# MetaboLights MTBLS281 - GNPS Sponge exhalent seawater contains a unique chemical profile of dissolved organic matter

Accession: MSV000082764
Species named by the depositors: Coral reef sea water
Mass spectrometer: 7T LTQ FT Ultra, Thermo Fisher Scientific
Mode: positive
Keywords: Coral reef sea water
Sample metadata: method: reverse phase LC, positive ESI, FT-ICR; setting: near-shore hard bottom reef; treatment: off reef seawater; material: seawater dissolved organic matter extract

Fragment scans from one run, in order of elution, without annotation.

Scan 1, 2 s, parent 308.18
MZ: 292.093 280.208 253.291 252.068 236.116 194.943 159.168 133.056 120.123
intensity: 2.80 9.97 15.55 100.00 7.60 6.90 4.32 6.45 2.04

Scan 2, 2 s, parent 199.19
MZ: 182.061 180.851 172.081 171.083 169.024 156.836 154.997 152.863 146.832 144.929 142.963 128.132 122.001 121.032 117.075 97.989 95.880 95.004 94.120 84.057 81.966 68.957
intensity: 20.83 31.43 21.61 100.00 5.86 8.26 10.90 42.38 9.78 13.62 33.71 4.55 17.46 12.71 24.54 16.28 4.86 17.93 4.96 18.91 8.13 15.94

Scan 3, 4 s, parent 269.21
MZ: 254.015 252.930 251.207 241.222 228.086 224.194 213.103 212.051 185.176 181.137 177.075 140.881 128.956 124.113
intensity: 6.88 17.07 6.77 5.87 4.00 2.34 100.00 20.48 6.14 5.62 2.85 2.38 10.70 7.78

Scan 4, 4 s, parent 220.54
MZ: 208.974 206.193 205.126 203.160 202.101 192.996 192.214 191.003 180.185 178.152 177.163 176.100 175.100 169.863 160.197 150.969 148.114 138.141 112.086 111.027 91.034 72.998
intensity: 4.35 17.93 100.00 37.08 18.93 37.38 51.12 13.29 15.86 25.56 29.03 24.95 46.61 6.01 4.97 13.60 10.35 4.61 15.42 5.86 3.74 98.05

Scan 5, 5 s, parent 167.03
MZ: 148.942 139.092 125.124 124.033 122.996 121.020 109.030 93.107
intensity: 100.00 13.62 3.63 2.10 2.36 5.03 2.50 6.60

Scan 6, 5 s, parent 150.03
MZ: 132.062 121.929 109.083 107.999 106.957 105.059 93.087
intensity: 33.57 100.00 3.00 13.08 29.20 20.17 15.81

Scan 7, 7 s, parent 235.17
MZ: 220.199 217.127 207.203 193.000 192.007 191.031 189.115 179.095 166.156 137.025 122.876 112.094
intensity: 2.02 23.95 18.36 2.57 5.57 4.28 9.42 100.00 4.75 4.67 7.60 2.85

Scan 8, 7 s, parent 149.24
MZ: 133.940 133.007 131.047 122.057 121.083 109.037 107.104 104.976 93.885 93.057 81.077
intensity: 4.15 4.79 15.47 3.34 100.00 2.86 10.22 7.00 6.17 9.65 7.00

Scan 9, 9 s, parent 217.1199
MZ: 202.115 200.028 198.928 190.033 188.998 188.176 177.032 176.035 174.970 174.064 173.137 163.078 160.943 151.101 150.175 148.913 148.062 136.964 136.023 135.005 134.028 132.979
intensity: 10.51 32.47 9.08 55.18 27.47 7.46 56.30 99.17 100.00 17.29 4.90 10.00 10.08 4.84 5.90 10.60 6.92 14.45 6.04 15.94 10.54 4.87

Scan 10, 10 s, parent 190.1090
MZ: 173.009 172.052 168.952 163.061 162.033 161.087 150.001 149.044 148.035 147.009 146.032 137.066 136.016 134.153 123.023 122.038 110.971 109.960 108.955 108.035 107.044 82.925
intensity: 46.26 4.78 6.37 100.00 10.12 6.26 60.01 93.95 45.83 6.07 5.35 5.85 5.97 6.08 8.11 8.31 7.12 6.47 16.77 6.45 4.32 4.31

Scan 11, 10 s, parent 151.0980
MZ: 141.961 137.001 133.965 132.964 129.880 123.965 122.973 122.050 110.926 109.924 108.906 107.925 98.064 97.073 95.055 83.928 83.002 68.959
intensity: 3.28 4.15 22.58 3.55 4.60 49.22 12.03 3.26 100.00 68.86 45.47 2.39 2.66 3.36 2.89 28.34 2.07 5.26

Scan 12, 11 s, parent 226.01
MZ: 220.936 211.910 209.029 208.092 207.045 205.167 199.144 198.127 197.021 194.128 190.095 184.929 183.910 183.018 182.031 180.993 179.980 167.019 166.166 154.122 152.002 100.126
intensity: 6.44 14.76 18.51 90.48 34.57 15.41 9.41 30.83 8.58 10.05 8.58 100.00 23.00 17.09 10.19 10.53 21.34 9.95 20.10 8.82 8.53 7.04
